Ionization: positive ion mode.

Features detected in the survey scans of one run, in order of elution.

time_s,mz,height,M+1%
967,381.322,4.1e1,-
968,611.536,1.4e2,-
968,553.430,1.2e2,-
968,646.612,1.0e2,-
968,662.644,1.0e2,-
968,684.595,9.3e1,-
968,704.552,5.6e1,-
968,666.691,5.1e1,-
968,215.126,3.7e1,-
968,526.433,1.7e2,-
968,594.589,1.5e2,-
968,467.428,1.5e2,-
968,599.519,1.5e2,-
968,551.528,1.4e2,-
968,483.459,1.4e2,-
968,632.600,1.3e2,-
968,450.394,1.0e2,-
968,409.356,7.9e1,-
968,746.569,7.9e1,-
968,688.668,7.4e1,-
968,149.026,5.6e1,-
969,549.511,1.7e2,-
969,487.391,1.7e2,-
969,501.413,1.7e2,-
969,658.522,1.5e2,-
969,618.585,1.4e2,-
969,634.611,1.4e2,-
969,613.521,1.4e2,-
969,585.506,1.4e2,-
969,436.379,1.1e2,-
969,490.420,1.1e2,-
969,698.604,1.1e2,-
969,377.298,1.0e2,-
969,391.295,8.9e1,-
969,448.375,8.8e1,-
969,407.341,6.8e1,-
969,638.664,5.8e1,-
969,690.691,5.6e1,-
969,322.294,4.1e1,-
969,425.371,1.1e2,-
969,525.414,9.3e1,-
969,397.340,8.2e1,-
969,102.087,6.8e1,-
969,217.107,5.8e1,-
969,965.814,3.0e1,-
970,459.362,1.4e2,-
970,629.529,1.3e2,-
970,544.468,1.1e2,-
970,511.492,1.1e2,-
970,638.568,8.3e1,-
970,434.360,6.9e1,-
970,658.636,5.8e1,-
970,644.561,1.7e2,-
970,620.600,1.3e2,-
970,712.621,9.9e1,-
970,715.598,7.7e1,-
970,711.609,7.1e1,-
970,349.297,4.9e1,-
970,788.630,3.2e1,-
971,435.369,1.5e2,-
971,584.512,1.4e2,-
971,366.318,9.6e1,-
971,671.570,9.2e1,-
971,469.356,7.5e1,-
971,408.359,7.2e1,-
971,355.296,7.1e1,-
971,743.625,4.1e1,-
971,542.574,3.9e1,-
971,678.267,3.6e1,-
971,513.422,1.5e2,-
971,612.533,1.4e2,-
971,632.588,1.3e2,-
971,702.554,1.3e2,-
971,443.341,1.1e2,-
971,709.594,6.3e1,-
971,371.288,6.3e1,-
971,716.573,6.1e1,-
971,392.306,4.4e1,-
972,559.485,1.7e2,-
972,451.395,1.6e2,-
972,647.574,1.1e2,-
972,616.579,1.0e2,-
972,500.411,8.4e1,-
972,680.677,6.6e1,-
972,149.024,4.7e1,-
972,702.706,3.2e1,-
972,456.431,5.5e1,-
972,458.362,4.5e1,-
972,569.586,4.5e1,-
973,555.468,1.7e2,-
973,561.511,1.6e2,-
973,467.421,1.5e2,-
973,625.544,1.3e2,-
973,596.604,1.0e2,-
973,366.318,1.0e2,-
973,497.485,8.8e1,-
973,409.353,7.2e1,-
973,431.340,5.8e1,-
973,688.677,5.4e1,-
973,756.640,4.7e1,-
973,322.300,3.9e1,-
973,537.505,1.5e2,-
973,512.416,1.5e2,-
973,599.512,1.5e2,-
973,582.592,1.2e2,-
973,594.504,8.1e1,-
973,713.619,6.6e1,-
973,721.573,5.0e1,-
973,720.739,3.2e1,-
974,508.469,1.7e2,-
974,468.410,1.6e2,-
974,492.446,1.3e2,-
974,377.298,1.0e2,-
974,502.418,1.0e2,-
974,624.642,9.4e1,-
974,651.552,7.3e1,-
974,726.642,7.3e1,-
974,486.391,7.0e1,-
974,556.578,6.3e1,-
974,716.711,3.9e1,-
974,473.381,1.5e2,-
974,319.302,1.5e2,-
974,565.544,1.3e2,-
974,411.363,1.1e2,-
974,703.567,1.1e2,-
974,660.639,7.7e1,-
974,429.319,7.0e1,-
974,405.318,5.3e1,-
974,402.294,4.7e1,-
974,413.279,4.1e1,-
974,373.252,3.3e1,-
975,515.425,1.7e2,-
975,628.539,1.4e2,-
975,494.451,1.4e2,-
975,497.468,1.2e2,-
975,439.393,1.2e2,-
975,526.536,1.1e2,-
975,700.600,1.1e2,-
975,568.581,1.0e2,-
975,511.399,8.9e1,-
975,554.448,8.5e1,-
975,273.168,8.0e1,-
975,353.291,7.3e1,-
975,217.106,6.1e1,-
975,395.347,3.7e1,-
975,602.544,1.6e2,-
975,642.553,1.3e2,-
975,623.540,1.2e2,-
975,690.663,8.9e1,-
975,363.285,7.1e1,-
975,660.503,6.4e1,-
976,449.382,1.6e2,-
976,612.536,1.4e2,-
976,476.404,9.3e1,-
976,397.345,7.9e1,-
976,497.391,7.2e1,-
976,723.607,6.7e1,-
976,472.386,4.4e1,-
976,444.357,4.3e1,-
976,616.480,1.3e2,-
976,648.619,1.1e2,-
976,695.605,7.8e1,-
976,564.437,5.8e1,-
976,704.691,4.8e1,-
977,564.547,1.7e2,-
977,559.478,1.7e2,-
977,513.421,1.6e2,-
977,537.512,1.4e2,-
977,424.369,1.4e2,-
977,554.556,1.3e2,-
977,645.550,1.3e2,-
977,584.496,1.2e2,-
977,391.298,1.1e2,-
977,407.335,6.9e1,-
977,702.694,4.1e1,-
977,641.544,1.3e2,-
977,452.403,1.2e2,-
977,627.527,1.2e2,-
977,684.586,1.1e2,-
977,790.591,6.8e1,-
978,468.408,1.7e2,-
978,636.613,1.6e2,-
978,453.409,1.5e2,-
978,632.580,1.5e2,-
978,643.545,1.3e2,-
978,421.349,1.1e2,-
978,669.565,1.1e2,-
978,539.440,1.1e2,-
978,389.288,7.3e1,-
978,526.545,7.0e1,-
978,725.614,6.8e1,-
978,790.606,6.2e1,-
978,381.324,5.4e1,-
978,542.565,4.7e1,-
978,423.361,1.6e2,-
978,574.521,1.5e2,-
978,588.524,1.4e2,-
978,473.381,1.3e2,-
978,702.566,1.2e2,-
978,629.207,1.2e2,112
